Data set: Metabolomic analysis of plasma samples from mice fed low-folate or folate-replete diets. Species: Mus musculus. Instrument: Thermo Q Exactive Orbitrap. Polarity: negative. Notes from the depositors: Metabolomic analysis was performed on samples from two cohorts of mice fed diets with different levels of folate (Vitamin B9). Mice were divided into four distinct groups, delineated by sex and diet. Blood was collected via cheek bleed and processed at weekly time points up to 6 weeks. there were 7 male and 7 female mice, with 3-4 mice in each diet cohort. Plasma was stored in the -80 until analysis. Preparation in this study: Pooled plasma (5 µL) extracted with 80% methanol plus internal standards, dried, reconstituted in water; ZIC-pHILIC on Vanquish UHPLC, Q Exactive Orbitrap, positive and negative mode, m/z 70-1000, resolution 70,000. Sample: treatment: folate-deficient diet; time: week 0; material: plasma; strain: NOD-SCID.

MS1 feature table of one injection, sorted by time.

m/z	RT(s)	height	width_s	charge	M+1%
203.091	383	1.3e5	13	-	-
185.118	383	6.7e4	36	-	-
223.009	383	6.3e4	9	-	-
408.091	383	5.9e4	19	-	-
203.096	383	5.7e4	14	-	-
299.069	383	4.5e4	19	-	-
281.151	383	4.3e4	23	-	-
655.229	384	1.4e5	12	-	-
379.044	384	1.2e5	14	-	-
218.046	384	1.1e5	13	-	-
156.054	384	7.7e4	14	-	-
100.041	384	6.5e4	25	-	-
176.057	384	6.5e4	20	-	-
162.078	384	6.2e4	14	-	-
303.998	384	6.2e4	15	-	-
339.124	384	6.1e4	16	-	-
185.013	384	5.2e4	12	-	-
295.131	384	4.7e4	46	-	-
407.173	385	2.9e5	12	1	25
142.066	385	2.6e5	15	-	-
300.193	385	1.4e5	20	-	-
159.093	385	1.1e5	16	-	-
253.020	385	8.6e4	22	-	-
303.000	385	7.7e4	19	-	-
121.041	385	5.8e4	19	-	-
128.040	385	5.6e4	8	-	-
857.525	385	4.8e4	29	-	-
354.108	386	2.6e5	12	1	20
330.997	386	1.5e5	22	-	-
204.080	386	1.5e5	15	-	-
640.245	386	1.3e5	13	-	-
374.116	386	1.3e5	20	-	-
259.119	386	1.2e5	28	-	-
241.108	386	1.2e5	20	-	-
403.045	386	7.4e4	14	-	-
818.257	386	7.1e4	15	1	56
261.135	386	6.6e4	21	-	-
128.031	386	5.4e4	14	-	-
224.093	386	4.8e4	33	-	-
140.987	387	3.7e5	13	-	-
265.120	387	2.9e5	18	1	16
445.129	387	1.5e5	13	1	25
310.130	387	7.9e4	38	-	-
330.157	387	6.2e4	25	-	-
203.007	387	5.9e4	14	-	-
380.130	387	5.8e4	16	-	-
484.993	387	5.6e4	15	-	-
142.999	387	5.5e4	19	-	-
347.129	387	5.5e4	18	-	-
465.305	387	5.4e4	35	-	-
236.950	387	5.3e4	11	-	-
130.066	387	5.1e4	19	-	-
656.232	387	4.6e4	8	-	-
91.022	389	5.2e5	333	-	-
322.010	389	4.5e5	26	1	13
310.097	389	2.2e5	16	1	12
153.031	389	2.0e5	19	-	-
336.899	389	1.9e5	123	-	-
455.026	389	1.5e5	14	1	25
437.015	389	1.4e5	12	-	-
451.137	389	1.0e5	18	1	32
316.111	389	7.3e4	18	-	-
306.077	389	5.9e4	25	-	-
887.565	389	5.6e4	36	-	-
308.015	389	5.5e4	16	-	-
265.085	389	5.3e4	16	-	-
316.141	389	5.3e4	33	-	-
186.056	389	5.2e4	13	-	-
185.155	389	5.1e4	81	-	-
374.183	389	5.1e4	23	-	-
137.025	389	4.9e4	18	-	-
671.202	389	4.3e4	11	-	-
232.925	390	4.3e5	27	-	-
348.088	390	2.0e5	22	1	22
328.023	390	1.7e5	22	-	-
227.093	390	1.6e5	25	-	-
241.039	390	1.3e5	25	-	-
379.978	390	1.2e5	16	-	-
226.109	390	8.2e4	25	-	-
139.113	390	4.7e4	22	-	-
172.062	390	4.3e4	54	-	-
495.120	391	2.3e5	24	1	23
340.131	391	1.0e5	13	-	-
253.050	391	9.4e4	14	-	-
216.124	391	6.8e4	20	-	-
265.094	391	4.8e4	12	-	-
265.057	392	1.7e5	26	-	-
206.047	392	1.6e5	72	-	-
300.146	392	1.2e5	24	-	-
324.006	392	5.0e4	23	-	-
136.041	393	2.9e5	14	1	11
513.319	393	1.7e5	27	1	38
154.051	393	1.1e5	17	-	-
147.030	393	8.9e4	18	-	-
362.113	393	6.1e4	11	-	-
300.109	393	4.8e4	19	-	-
281.031	393	4.8e4	29	-	-
182.013	395	1.8e5	13	-	-
188.093	395	1.3e5	20	-	-
100.053	395	9.6e4	20	-	-
